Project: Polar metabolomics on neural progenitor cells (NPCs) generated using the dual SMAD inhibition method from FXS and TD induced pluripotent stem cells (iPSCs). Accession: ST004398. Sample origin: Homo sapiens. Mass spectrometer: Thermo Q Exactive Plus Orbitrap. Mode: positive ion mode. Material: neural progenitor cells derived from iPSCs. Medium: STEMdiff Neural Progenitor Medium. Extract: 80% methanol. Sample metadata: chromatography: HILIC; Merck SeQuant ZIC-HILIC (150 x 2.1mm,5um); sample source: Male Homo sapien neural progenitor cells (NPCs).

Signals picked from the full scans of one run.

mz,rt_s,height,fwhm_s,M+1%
270.108,289,5.3e4,18,-
215.094,289,5.1e4,13,-
120.723,289,4.6e4,7,-
190.086,290,5.5e5,14,-
91.055,290,4.6e5,17,-
138.066,290,2.3e5,127,-
174.076,290,2.0e5,17,-
255.145,290,1.4e5,17,-
93.070,290,1.1e5,16,-
102.047,290,1.0e5,10,-
518.213,290,9.7e4,6,-
119.073,290,8.8e4,8,-
404.217,290,8.8e4,10,-
192.102,290,7.8e4,40,-
226.122,290,6.7e4,20,-
184.108,290,4.3e4,21,-
250.051,292,4.3e5,31,-
328.139,292,4.2e5,20,17
167.083,292,3.3e5,13,-
152.082,292,2.7e5,175,-
229.154,292,2.3e5,16,-
397.110,292,1.7e5,14,-
226.024,292,1.4e5,17,-
213.094,292,1.0e5,18,-
302.171,292,9.7e4,34,-
212.084,292,9.1e4,38,-
154.086,292,8.6e4,55,-
351.163,292,7.0e4,11,-
189.113,292,6.4e4,44,-
232.075,292,6.1e4,24,-
211.096,292,5.0e4,17,-
166.080,293,4.1e5,6,-
193.094,293,2.4e5,21,-
163.075,293,1.7e5,68,-
261.121,293,1.5e5,17,-
128.082,293,1.3e5,51,-
166.063,293,1.1e5,23,-
329.181,293,1.1e5,28,-
208.064,293,9.8e4,21,-
209.069,293,8.4e4,24,-
77.039,293,7.1e4,10,-
133.069,293,6.9e4,23,-
212.105,293,6.6e4,10,-
276.144,295,2.9e5,20,-
212.164,295,8.7e4,135,-
290.134,295,8.4e4,16,-
227.139,295,8.4e4,33,-
269.211,295,6.8e4,31,-
116.062,295,6.3e4,14,-
154.097,296,1.9e5,155,-
250.042,296,1.3e5,16,-
82.066,296,6.4e4,47,-
236.072,296,4.3e4,13,-
201.123,297,1.2e5,38,-
152.038,297,8.4e4,11,-
105.074,297,7.3e4,50,-
204.087,297,6.7e4,30,-
368.424,297,6.2e4,7,-
232.169,297,4.9e4,13,-
316.136,299,2.6e5,24,-
189.073,299,2.4e5,13,-
235.080,299,9.1e4,53,-
157.097,299,8.4e4,60,-
488.394,299,8.1e4,64,-
127.050,299,7.2e4,54,-
134.027,299,5.7e4,14,-
256.263,299,5.3e4,14,-
251.089,299,4.9e4,10,-
175.119,299,4.8e4,10,-
139.098,300,4.6e5,16,-
159.028,300,8.8e4,14,-
344.088,300,8.1e4,16,-
73.085,300,7.9e4,51,-
172.146,300,5.9e4,24,-
382.876,300,5.1e4,7,-
322.910,300,4.8e4,10,-
89.079,302,4.3e5,11,-
179.064,302,2.4e5,182,-
206.040,302,1.1e5,17,-
330.059,302,8.3e4,13,-
400.887,302,6.4e4,27,-
115.058,302,4.7e4,14,-
680.479,302,4.3e4,11,-
107.070,302,4.1e4,16,-
146.980,303,6.0e5,6,-
120.066,303,3.3e5,19,-
144.065,303,3.3e5,33,-
250.079,303,2.9e5,16,-
322.106,303,1.7e5,20,-
84.056,303,1.5e5,172,-
223.034,303,7.4e4,16,-
142.097,303,5.7e4,13,-
416.373,303,5.3e4,17,-
174.112,303,5.3e4,21,-
171.138,303,4.9e4,23,-
211.133,303,4.6e4,23,-
232.118,303,4.0e4,13,-
455.188,305,6.0e5,11,18
128.954,305,4.3e5,17,-
164.067,305,3.1e5,38,-
201.052,305,1.9e5,16,-
102.055,305,1.8e5,33,-
113.048,305,1.4e5,14,-
124.041,305,9.9e4,43,-
253.122,305,9.8e4,16,-
141.051,305,8.8e4,36,-
95.024,305,5.5e4,10,-
127.061,305,4.5e4,11,-
168.123,305,4.4e4,17,-
122.081,306,3.4e5,64,-
141.066,306,1.3e5,57,-
326.182,306,8.6e4,26,-
98.984,306,7.2e4,13,-
177.077,306,5.2e4,13,-
84.081,307,1.9e5,28,-
284.196,307,1.5e5,55,-
100.022,307,1.3e5,14,-
266.053,307,1.0e5,13,-
275.067,307,7.0e4,11,-
162.102,307,6.6e4,21,-
572.488,307,4.7e4,14,-
164.037,309,4.1e5,16,-
146.027,309,3.8e5,16,-
215.154,309,2.1e5,21,-
175.098,309,1.8e5,57,-
144.927,309,1.3e5,23,-
293.170,309,1.0e5,17,-
153.077,309,1.0e5,48,-
197.165,309,9.2e4,19,-
261.131,309,6.3e4,17,-
186.112,309,5.5e4,43,-
129.102,310,6.8e5,16,-
147.113,310,3.2e5,134,-
262.164,310,2.2e5,21,-
203.102,310,2.0e5,17,-
126.055,310,1.7e5,161,-
139.018,310,1.2e5,74,-
192.024,310,8.9e4,9,-
140.070,310,7.8e4,17,-
560.470,310,6.6e4,20,-
428.275,310,5.6e4,16,-
284.170,310,5.0e4,14,-
216.058,312,1.1e5,13,-
186.076,312,1.0e5,27,-
260.124,312,9.4e4,16,-
105.045,312,8.9e4,23,-
531.407,312,6.3e4,13,-
253.085,313,1.5e5,18,-
86.093,313,1.1e5,9,-
148.060,313,9.1e4,20,-
235.090,313,7.5e4,14,-
365.206,313,6.6e4,20,-
209.068,313,5.9e4,9,-
285.094,313,4.8e4,19,-
223.173,313,3.9e4,14,-
146.980,315,5.4e5,9,-
200.176,315,3.0e5,13,-
258.108,315,1.6e5,14,-
210.079,315,1.4e5,13,-
222.079,315,1.1e5,17,-
157.133,315,1.0e5,30,-
353.209,315,1.0e5,13,-
188.175,315,9.7e4,53,-
217.154,315,7.7e4,13,-
123.092,315,7.0e4,28,-
142.948,315,6.3e4,21,-
308.091,315,6.1e4,23,-
158.165,315,5.6e4,20,-
186.008,315,4.9e4,21,-
199.108,315,4.8e4,10,-
176.066,316,5.9e5,13,-
89.108,316,4.4e5,53,-
221.092,316,1.3e5,10,-
329.142,316,1.1e5,7,-
326.192,316,1.1e5,10,-
136.076,316,8.7e4,55,-
348.173,316,7.6e4,9,-
416.260,316,7.0e4,6,-
246.144,316,6.3e4,23,-
84.045,317,4.3e5,174,-
132.107,317,4.3e5,13,-
132.098,317,3.6e5,10,-
146.165,317,3.4e5,48,-
190.107,317,3.2e5,75,-
132.106,317,2.6e5,20,-
132.117,317,1.6e5,7,-
236.124,317,1.2e5,13,-
132.110,317,9.1e4,9,-
132.086,317,8.9e4,11,-
167.106,317,8.4e4,67,-
212.105,317,8.0e4,14,-
153.102,317,7.0e4,31,-
200.201,317,6.4e4,34,-
132.053,317,6.3e4,7,-
169.097,317,5.7e4,27,-
131.367,317,5.3e4,6,-
132.843,317,5.3e4,7,-
175.119,317,4.9e4,9,-
141.138,317,4.4e4,17,-
132.097,319,3.7e5,13,-
